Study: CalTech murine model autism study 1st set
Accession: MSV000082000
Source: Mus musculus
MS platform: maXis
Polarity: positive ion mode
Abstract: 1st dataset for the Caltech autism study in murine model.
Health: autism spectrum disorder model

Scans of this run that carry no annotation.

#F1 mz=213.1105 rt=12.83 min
**above 50% of base peak** 213.1115
**below 10%** 111.0803, 130.0463, 130.0832, 131.0881, 135.0679, 170.1931, 173.1009

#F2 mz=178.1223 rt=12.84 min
**above 50% of base peak** 178.1235
**10-50%** 91.0536, 137.9837
**below 10%** 81.0575, 119.0490, 138.0941, 141.0630, 154.9871, 161.0882

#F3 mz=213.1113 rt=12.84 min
**above 50% of base peak** 213.1098
**10-50%** 130.0852
**below 10%** 101.1057, 130.0658, 154.0911, 169.0580, 173.0941, 195.0900, 196.1279

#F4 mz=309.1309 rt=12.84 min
**above 50% of base peak** 309.1318
**10-50%** 262.1225, 307.2714
**below 10%** 135.9286, 167.0363, 198.0199, 235.0532, 237.2344, 240.1149, 307.1568

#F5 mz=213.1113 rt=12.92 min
**above 50% of base peak** 130.0795, 173.0846
**10-50%** 126.0787, 145.0742, 170.9277, 183.0906, 195.1347

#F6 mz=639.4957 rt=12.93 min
**above 50% of base peak** 639.4968
**10-50%** 101.0718
**below 10%** 152.8077, 161.0996, 337.2703, 387.8197, 482.5241, 483.5158, 537.5230, 594.5991

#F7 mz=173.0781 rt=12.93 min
**above 50% of base peak** 173.0769
**10-50%** 130.0624
**below 10%** 127.1273, 131.0793, 143.1194

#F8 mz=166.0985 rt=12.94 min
**above 50% of base peak** 166.0977
**10-50%** 123.0891, 124.0862, 148.0859, 149.0797
**below 10%** 83.0625, 125.0720, 125.1056, 126.0793

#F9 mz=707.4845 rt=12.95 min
**above 50% of base peak** 639.4969
**10-50%** 184.0725, 640.5005
**below 10%** 90.9779, 639.4157, 641.5006, 704.5785, 705.5322, 705.5979, 705.8002

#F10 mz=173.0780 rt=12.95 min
**above 50% of base peak** 173.0784
**10-50%** 130.0621
**below 10%** 85.0647, 90.9773, 130.0422, 168.9385

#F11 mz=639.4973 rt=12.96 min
**above 50% of base peak** 639.4972
**10-50%** 101.0711
**below 10%** 264.2699, 337.2689, 339.2816, 446.1372, 482.5276, 537.5312, 537.5577, 538.5272

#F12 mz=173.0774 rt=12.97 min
**above 50% of base peak** 173.0782
**below 10%** 130.0633, 131.0587, 134.0699, 146.0781

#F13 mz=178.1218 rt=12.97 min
**above 50% of base peak** 178.1185
**10-50%** 122.0718, 153.9405
**below 10%** 137.0678, 139.1202, 161.1094

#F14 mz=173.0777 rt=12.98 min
**above 50% of base peak** 173.0773
**10-50%** 130.0606
**below 10%** 112.0398, 130.0842, 131.0795

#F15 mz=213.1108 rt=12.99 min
**above 50% of base peak** 213.1120
**below 10%** 81.0704, 130.0872, 133.0494, 133.0802, 141.9774, 173.0921, 174.0744, 195.1192

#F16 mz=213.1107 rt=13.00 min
**above 50% of base peak** 213.1120
**10-50%** 130.0914
**below 10%** 115.9640, 138.0909, 159.0905, 172.0349, 173.0805, 198.0982

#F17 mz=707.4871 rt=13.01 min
**above 50% of base peak** 639.4971
**10-50%** 184.0750, 640.4922, 641.5092, 705.4695
**below 10%** 124.9992, 185.0754, 363.9767, 704.4861, 704.5709

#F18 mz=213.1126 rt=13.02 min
**above 50% of base peak** 213.1126
**10-50%** 130.0842, 170.9213, 194.1410
**below 10%** 85.1013, 131.0919, 170.1077, 171.0809, 195.1327, 201.1056

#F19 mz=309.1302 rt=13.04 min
**above 50% of base peak** 309.1318
**10-50%** 85.0613, 152.0666, 162.9927, 193.0793, 202.9974, 234.1048, 235.0979, 275.1216, 288.1051

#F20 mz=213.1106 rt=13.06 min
**above 50% of base peak** 213.1128
**10-50%** 130.0904
**below 10%** 168.0827, 172.0661

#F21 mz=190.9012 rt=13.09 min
**above 50% of base peak** 104.0073, 118.0639, 122.0716, 125.0679, 130.0635, 147.0111, 163.1244, 167.9617, 173.0731, 176.0854

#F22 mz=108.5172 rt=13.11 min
**above 50% of base peak** 98.9483

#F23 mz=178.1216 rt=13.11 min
**above 50% of base peak** 178.1241
**10-50%** 176.1239
**below 10%** 134.0965, 135.9268, 137.1078, 147.0969, 160.1113, 161.1093

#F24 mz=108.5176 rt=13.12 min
**above 50% of base peak** 96.6826, 97.1354, 108.5165
**10-50%** 97.2223, 97.2589

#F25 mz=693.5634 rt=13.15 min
**above 50% of base peak** 693.5629
**10-50%** 691.4594
**below 10%** 233.1764, 310.3063, 353.2562, 494.5669, 519.2736, 567.4867, 657.7377, 691.5452

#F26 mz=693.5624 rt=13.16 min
**above 50% of base peak** 693.5651
**below 10%** 353.2680, 354.2782, 356.9315, 400.9679, 559.5135, 612.7005, 627.4795, 691.1567, 691.4470

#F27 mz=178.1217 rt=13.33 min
**above 50% of base peak** 178.1251
**10-50%** 109.0782, 119.0466
**below 10%** 91.0539, 97.0749, 108.0693, 136.0847, 137.1101, 162.1080

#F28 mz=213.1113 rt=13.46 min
**above 50% of base peak** 213.1117
**10-50%** 105.8771
**below 10%** 173.0941, 179.0923

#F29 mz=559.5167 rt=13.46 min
**above 50% of base peak** 559.5182
**below 10%** 90.9733, 158.9688, 202.9793, 269.2366, 490.8532, 556.4505, 556.5367, 557.4553, 557.8870

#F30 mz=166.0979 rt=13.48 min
**above 50% of base peak** 124.0845, 166.0989
**10-50%** 83.0596, 84.0417, 118.9638, 125.0898, 148.0846
**below 10%** 138.1010, 147.0886, 150.0650

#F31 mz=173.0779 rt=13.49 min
**above 50% of base peak** 173.0779
**10-50%** 130.0593
**below 10%** 86.0958, 103.0238, 130.0397, 131.0592, 158.0747

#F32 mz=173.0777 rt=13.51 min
**above 50% of base peak** 173.0784
**10-50%** 130.0589
**below 10%** 90.9763, 131.0550, 132.0771, 133.9711, 142.0709

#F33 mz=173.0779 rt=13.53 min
**above 50% of base peak** 173.0777
**10-50%** 130.0609
**below 10%** 114.0541, 132.0815, 133.9276, 158.0751

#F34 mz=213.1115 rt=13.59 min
**above 50% of base peak** 213.1142
**10-50%** 130.0848, 131.0890
**below 10%** 178.0652

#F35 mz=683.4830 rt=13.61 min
**above 50% of base peak** 615.4950
**10-50%** 616.4968
**below 10%** 90.9772, 615.3902, 617.5011

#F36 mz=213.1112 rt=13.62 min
**above 50% of base peak** 213.1120
**10-50%** 130.0865
**below 10%** 112.0439, 115.9629, 130.1177, 131.0863, 169.0977, 195.1231, 209.1014, 211.0867

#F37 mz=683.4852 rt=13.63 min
**above 50% of base peak** 615.4960
**10-50%** 616.5027, 617.5072
**below 10%** 90.9771, 615.4105, 616.4374, 683.4861

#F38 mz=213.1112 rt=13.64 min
**above 50% of base peak** 213.1107
**below 10%** 110.0823, 130.0883, 145.0415, 154.0450, 198.0963

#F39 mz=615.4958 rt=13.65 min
**above 50% of base peak** 615.4960
**below 10%** 174.1818, 197.0069, 283.2590, 339.2888, 359.2508, 410.9687, 450.3589, 459.1243, 573.2473

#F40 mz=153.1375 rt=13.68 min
**above 50% of base peak** 153.1364
**below 10%** 109.0762, 110.0956, 123.8899, 126.0638, 137.0906

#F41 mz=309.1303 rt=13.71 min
**above 50% of base peak** 309.1309
**10-50%** 158.9667
**below 10%** 143.0603, 151.1444, 184.8939, 251.1017, 269.0743, 274.0169, 307.1496, 307.1918

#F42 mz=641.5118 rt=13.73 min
**above 50% of base peak** 641.5145
**below 10%** 135.1133, 187.9804, 276.8837, 277.0474, 303.1494, 467.9275, 505.2906, 595.9728, 639.4478

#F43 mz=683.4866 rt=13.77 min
**above 50% of base peak** 615.4956, 616.5016
**below 10%** 90.9717, 101.0932, 216.9254, 431.2757, 545.3688, 617.5206, 625.4613, 681.4218

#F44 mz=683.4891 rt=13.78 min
**above 50% of base peak** 615.4986
**10-50%** 616.4985
**below 10%** 90.9806, 438.4527, 616.4452, 616.5620, 617.5122, 660.3111, 680.3989, 681.5743

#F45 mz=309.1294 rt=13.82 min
**above 50% of base peak** 309.1307
**10-50%** 135.0824, 165.1104, 172.9826, 173.0742
**below 10%** 90.9765, 137.9311, 179.1376, 266.8924, 274.0859

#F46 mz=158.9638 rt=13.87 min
**above 50% of base peak** 90.9766
**10-50%** 158.9617

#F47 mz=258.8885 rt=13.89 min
**above 50% of base peak** 90.9765
**10-50%** 147.0162, 152.9897, 238.0005
**below 10%** 171.1043, 184.0808, 187.9796, 190.0181, 257.1227, 257.1653

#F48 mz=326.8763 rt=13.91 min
**above 50% of base peak** 90.9767
**10-50%** 158.9614, 210.8828, 238.8758, 240.8807, 261.8166, 261.8941, 263.8914, 279.9034, 284.8991

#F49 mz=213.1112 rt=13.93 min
**above 50% of base peak** 213.1111
**below 10%** 159.0806, 173.0925

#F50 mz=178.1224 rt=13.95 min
**above 50% of base peak** 178.1237
**10-50%** 119.0371, 119.0511
**below 10%** 133.9727, 134.0675, 138.0915, 149.0809

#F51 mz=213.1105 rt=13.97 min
**above 50% of base peak** 213.1110
**10-50%** 130.0874
**below 10%** 145.0419, 147.0075, 167.0493, 172.0680, 187.0746, 195.0513, 195.1290, 199.0942

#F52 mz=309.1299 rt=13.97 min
**above 50% of base peak** 309.1304
**below 10%** 90.9752, 158.9599, 159.9700, 182.9020, 188.1233, 218.8966, 234.1066, 237.2173, 240.9030

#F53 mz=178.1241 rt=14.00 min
**above 50% of base peak** 178.1203
**10-50%** 123.0820
**below 10%** 91.0570, 101.0721, 119.0454, 124.0849, 162.1049, 171.9440

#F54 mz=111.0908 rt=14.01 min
**above 50% of base peak** 106.0139, 111.0892
**10-50%** 88.0045, 89.0039, 97.0090, 98.0077, 107.0091, 109.0177
**below 10%** 91.0036

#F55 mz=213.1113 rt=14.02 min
**above 50% of base peak** 213.1117
**below 10%** 130.0815, 173.0956

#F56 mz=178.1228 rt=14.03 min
**above 50% of base peak** 178.1247
**10-50%** 119.0511
**below 10%** 97.0762, 120.0540, 121.0905, 123.0742, 137.1043, 138.1037

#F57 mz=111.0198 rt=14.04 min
**above 50% of base peak** 100.0167, 106.0160
**10-50%** 95.0736, 95.9520

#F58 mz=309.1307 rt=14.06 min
**above 50% of base peak** 309.1287
**10-50%** 106.9545, 125.0879, 154.0418, 158.9662, 196.0589, 200.1038, 242.9227, 265.0450, 270.1496

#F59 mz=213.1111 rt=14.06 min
**above 50% of base peak** 213.1111
**below 10%** 130.0850, 137.1137, 145.0753, 161.0974, 170.1881, 198.0881

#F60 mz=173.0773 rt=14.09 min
**above 50% of base peak** 173.0772
**10-50%** 130.0605, 131.0837
**below 10%** 85.0420

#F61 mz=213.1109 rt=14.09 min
**above 50% of base peak** 213.1119
**below 10%** 84.0788, 131.9988, 152.1178, 154.0593, 168.0626, 171.0785, 210.0813, 211.0934

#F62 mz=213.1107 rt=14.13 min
**above 50% of base peak** 213.1124
**10-50%** 130.0857
**below 10%** 145.0403, 172.0664, 195.0899

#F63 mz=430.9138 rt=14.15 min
**above 50% of base peak** 226.9534
**10-50%** 90.9762, 158.9579, 165.0975, 166.0918, 429.2876, 429.3204
**below 10%** 182.8985, 308.8975, 366.1396

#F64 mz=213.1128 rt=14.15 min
**above 50% of base peak** 213.1130
**below 10%** 128.0079, 130.0560, 130.0865, 172.0753, 195.1339

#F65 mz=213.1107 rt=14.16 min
**above 50% of base peak** 213.1130
**below 10%** 101.0623, 130.0877, 145.0427, 166.0971, 170.1871, 171.0619, 174.8852

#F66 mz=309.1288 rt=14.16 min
**above 50% of base peak** 309.1316
**10-50%** 90.9771, 106.9493, 169.0134, 275.0958
**below 10%** 107.9629, 110.0720, 120.0034, 137.0585, 151.0338

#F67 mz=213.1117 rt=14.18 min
**above 50% of base peak** 213.1116
**10-50%** 101.0634
**below 10%** 87.0540, 119.0526, 141.0958, 146.0895, 154.0811, 168.0775, 170.1981, 172.0727

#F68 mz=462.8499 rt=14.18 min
**above 50% of base peak** 226.9489
**10-50%** 90.9771, 158.9641, 160.1275, 181.0144, 270.0275, 440.3230, 461.3260
**below 10%** 223.0914, 417.1569

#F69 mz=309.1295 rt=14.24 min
**above 50% of base peak** 309.1316
**10-50%** 119.0435, 227.1272, 231.0182, 238.9940, 282.1362, 307.2087
**below 10%** 221.1134, 248.1433, 264.9722

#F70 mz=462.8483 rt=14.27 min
**above 50% of base peak** 226.9529
**10-50%** 90.9722, 123.0371, 124.0842, 156.9549, 158.9626, 159.9634, 163.0042, 185.8865, 460.9425

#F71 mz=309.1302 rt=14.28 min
**above 50% of base peak** 309.1316
**10-50%** 90.9724, 90.9818, 157.0093, 174.9379, 210.0920, 254.1569, 268.1818, 307.0796, 307.1879

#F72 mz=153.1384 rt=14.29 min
**above 50% of base peak** 153.1396
**below 10%** 97.0097, 124.1136

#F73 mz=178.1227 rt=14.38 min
**above 50% of base peak** 178.1239
**10-50%** 119.0473
**below 10%** 109.0708, 120.0818, 121.0763, 137.0717

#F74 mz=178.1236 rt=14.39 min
**above 50% of base peak** 178.1236
**below 10%** 119.0579, 120.0829, 133.0441, 135.0685, 135.9876, 160.0831, 161.1022, 162.0918

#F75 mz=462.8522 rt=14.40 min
**above 50% of base peak** 226.9496
**10-50%** 90.9779, 158.9631, 419.2026
**below 10%** 190.8995, 208.9122, 227.9541, 372.0858, 424.9815, 459.9376

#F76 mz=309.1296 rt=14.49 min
**above 50% of base peak** 309.1303
**10-50%** 90.9767, 156.0748, 177.1489, 184.8970, 199.1292, 242.9250, 263.1578, 264.1249, 288.1067

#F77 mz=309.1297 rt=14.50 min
**above 50% of base peak** 309.1311
**10-50%** 184.8929, 307.1655
**below 10%** 90.9761, 175.0882, 197.0777, 214.9628, 246.8071, 264.0797, 266.8864

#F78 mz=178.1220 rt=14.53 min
**above 50% of base peak** 178.1255
**10-50%** 119.0497
**below 10%** 91.0501, 116.9775, 121.0704, 136.0876, 138.0878, 149.1035, 151.0545, 161.0544

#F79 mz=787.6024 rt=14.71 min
**above 50% of base peak** 184.0730
**10-50%** 185.0776, 605.5515, 787.6030
**below 10%** 125.0000, 603.5362, 604.5394, 606.5542, 783.5777, 784.5776

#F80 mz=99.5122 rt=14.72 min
**above 50% of base peak** 97.0097
**10-50%** 88.0047, 98.0061
**below 10%** 79.0000, 87.0069, 96.9677

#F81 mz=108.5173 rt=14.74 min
**above 50% of base peak** 87.0027, 98.0137
**10-50%** 83.0001, 85.0068, 97.0094, 97.9478, 98.9518, 100.0167, 103.0872, 106.0160

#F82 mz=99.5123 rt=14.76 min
**above 50% of base peak** 88.0045, 97.0101
**10-50%** 78.9985, 98.0090
**below 10%** 74.9369, 79.9962, 87.0077, 88.0571, 92.9378, 96.0110

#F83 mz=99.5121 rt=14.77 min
**above 50% of base peak** 97.0096
**10-50%** 88.0046, 98.0075
**below 10%** 79.0001, 87.0013, 89.0047, 92.9499, 96.0074

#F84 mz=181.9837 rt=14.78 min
**above 50% of base peak** 140.9617, 158.9698
**10-50%** 96.9704, 131.9741, 141.9593, 159.9520, 159.9770, 172.9823, 175.9373, 177.9790

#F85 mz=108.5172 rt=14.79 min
**above 50% of base peak** 98.0133
**10-50%** 78.0136, 87.0035, 97.0105, 100.0141
**below 10%** 89.0075, 96.0088, 99.9502, 104.9998, 106.0151

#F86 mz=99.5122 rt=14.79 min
**above 50% of base peak** 97.0091
**10-50%** 78.9983, 88.0041, 98.0067
**below 10%** 74.9373, 87.0034, 89.0014, 96.0105

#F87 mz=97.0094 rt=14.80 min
**above 50% of base peak** 97.0103
**10-50%** 78.0007, 86.0056, 87.0028, 87.9902, 88.0042, 88.9539, 89.1248, 94.0106, 95.0079

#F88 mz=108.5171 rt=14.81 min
**above 50% of base peak** 87.0042, 96.0087, 98.0135
**10-50%** 86.0060, 95.0110, 105.0147
**below 10%** 77.9987, 89.0054, 100.0139, 106.0156

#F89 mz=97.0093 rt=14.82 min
**above 50% of base peak** 86.0055, 87.0034
**10-50%** 88.9511, 94.0073, 97.0091
**below 10%** 77.9989, 78.0136

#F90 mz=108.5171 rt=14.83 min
**above 50% of base peak** 87.0043, 96.0092, 98.0141
**10-50%** 77.0012, 77.9984, 86.0057, 95.0105, 99.9490
**below 10%** 95.0271, 97.0091

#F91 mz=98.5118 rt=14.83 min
**above 50% of base peak** 87.0037, 96.0088
**10-50%** 88.0038, 97.0094
**below 10%** 77.9851, 77.9987, 79.0002, 86.0061, 90.9471, 95.0109

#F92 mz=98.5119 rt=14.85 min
**above 50% of base peak** 87.0036, 96.0095
**10-50%** 77.9990, 97.0096
**below 10%** 86.0066, 88.0044, 90.9474, 95.0105

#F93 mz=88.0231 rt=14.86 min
**above 50% of base peak** 86.0064
**10-50%** 77.0005, 77.9991
**below 10%** 82.9978, 85.0066, 85.9771

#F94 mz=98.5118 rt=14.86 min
**above 50% of base peak** 87.0041, 96.0085
**below 10%** 77.9993, 86.0060, 90.9470, 95.0103, 97.0087

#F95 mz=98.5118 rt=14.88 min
**above 50% of base peak** 87.0043, 96.0092
**below 10%** 77.9986, 86.0057, 90.9465, 95.0118, 97.0099

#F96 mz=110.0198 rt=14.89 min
**above 50% of base peak** 87.0043, 96.0094
**10-50%** 86.0064, 99.0131
**below 10%** 77.9990, 95.0123, 98.0143, 99.9488, 105.0142, 110.0201

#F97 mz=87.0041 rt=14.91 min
**above 50% of base peak** 87.0042
**below 10%** 77.9988

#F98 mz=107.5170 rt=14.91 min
**above 50% of base peak** 86.0051
**10-50%** 95.0145, 96.0094, 97.0090, 97.9498, 97.9928, 98.0147, 104.0366, 105.0195, 106.0039

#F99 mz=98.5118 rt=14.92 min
**above 50% of base peak** 87.0043, 96.0091
**10-50%** 86.0069
**below 10%** 78.0000, 88.0043, 90.9477, 95.0121, 95.9867, 97.0093

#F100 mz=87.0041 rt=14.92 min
**above 50% of base peak** 87.0044
**below 10%** 77.9988

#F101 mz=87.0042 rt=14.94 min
**above 50% of base peak** 87.0026
**10-50%** 77.9987, 82.9965
**below 10%** 85.0038

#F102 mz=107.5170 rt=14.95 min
**above 50% of base peak** 86.0065, 95.0129
**10-50%** 79.0236, 87.0046, 88.9355, 89.9501, 96.9875, 97.9538, 98.0084, 104.9969

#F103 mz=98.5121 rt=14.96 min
**above 50% of base peak** 87.0043
**10-50%** 77.9993, 96.0096
**below 10%** 86.0068, 88.0042, 90.9477, 95.0115, 97.0096

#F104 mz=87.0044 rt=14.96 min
**above 50% of base peak** 87.0045
**10-50%** 77.9999
**below 10%** 74.9371, 77.0028, 79.0186, 81.9392, 84.9600

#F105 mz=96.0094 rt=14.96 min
**above 50% of base peak** 87.0044
**10-50%** 86.0064, 96.0091
**below 10%** 77.0023, 77.9979, 81.9352, 90.9469, 94.0650

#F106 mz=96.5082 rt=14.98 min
**above 50% of base peak** 87.0044
**10-50%** 86.0078, 90.9480
**below 10%** 77.0006, 77.9991

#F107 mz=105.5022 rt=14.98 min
**above 50% of base peak** 87.0052, 90.0201, 94.0113, 96.0089
**10-50%** 81.0151, 86.0075, 90.9486, 92.9972, 93.9551, 103.9526

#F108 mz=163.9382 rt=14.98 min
**above 50% of base peak** 84.9601
**10-50%** 102.9715, 113.9642, 115.9714, 131.9766, 141.9579, 152.9522, 160.9906, 162.0060
**below 10%** 126.9622

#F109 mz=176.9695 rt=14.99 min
**above 50% of base peak** 134.9547, 152.9654
**10-50%** 79.0219, 84.9599, 115.9794, 136.9538, 150.9514, 155.9751, 159.9679, 168.9652

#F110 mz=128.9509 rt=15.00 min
**above 50% of base peak** 117.0063
**10-50%** 87.0048, 89.9412, 90.9473, 97.9865, 111.9679, 113.9634, 116.9710, 118.0049, 128.9499

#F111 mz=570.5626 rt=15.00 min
**above 50% of base peak** 545.4881, 570.5558
**10-50%** 84.0830, 115.9634, 129.1027, 152.9445, 170.9572, 539.5063, 545.9858, 557.0030

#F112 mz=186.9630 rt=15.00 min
**above 50% of base peak** 116.9710, 117.9789
**10-50%** 118.9658, 119.9734, 127.9730, 145.9551, 161.9700, 163.9408, 163.9640, 181.9491

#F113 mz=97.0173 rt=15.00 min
**above 50% of base peak** 87.0044
**below 10%** 78.0003, 86.0060, 90.9477, 95.0121

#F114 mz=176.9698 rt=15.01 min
**above 50% of base peak** 134.9556, 152.9660
**10-50%** 84.9618, 97.9663, 113.9659, 132.9631, 135.9447, 150.9485, 168.9640
**below 10%** 155.9720

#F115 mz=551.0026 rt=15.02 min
**above 50% of base peak** 526.9928
**10-50%** 115.9600, 133.9701, 527.4927
**below 10%** 247.9321, 299.9253, 319.9359, 526.4921, 527.9847, 537.0045

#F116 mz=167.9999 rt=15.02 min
**above 50% of base peak** 84.9599
**10-50%** 102.9706, 143.9994
**below 10%** 108.9600, 116.9649, 125.9871, 126.9682, 150.9517, 161.9688, 162.0064
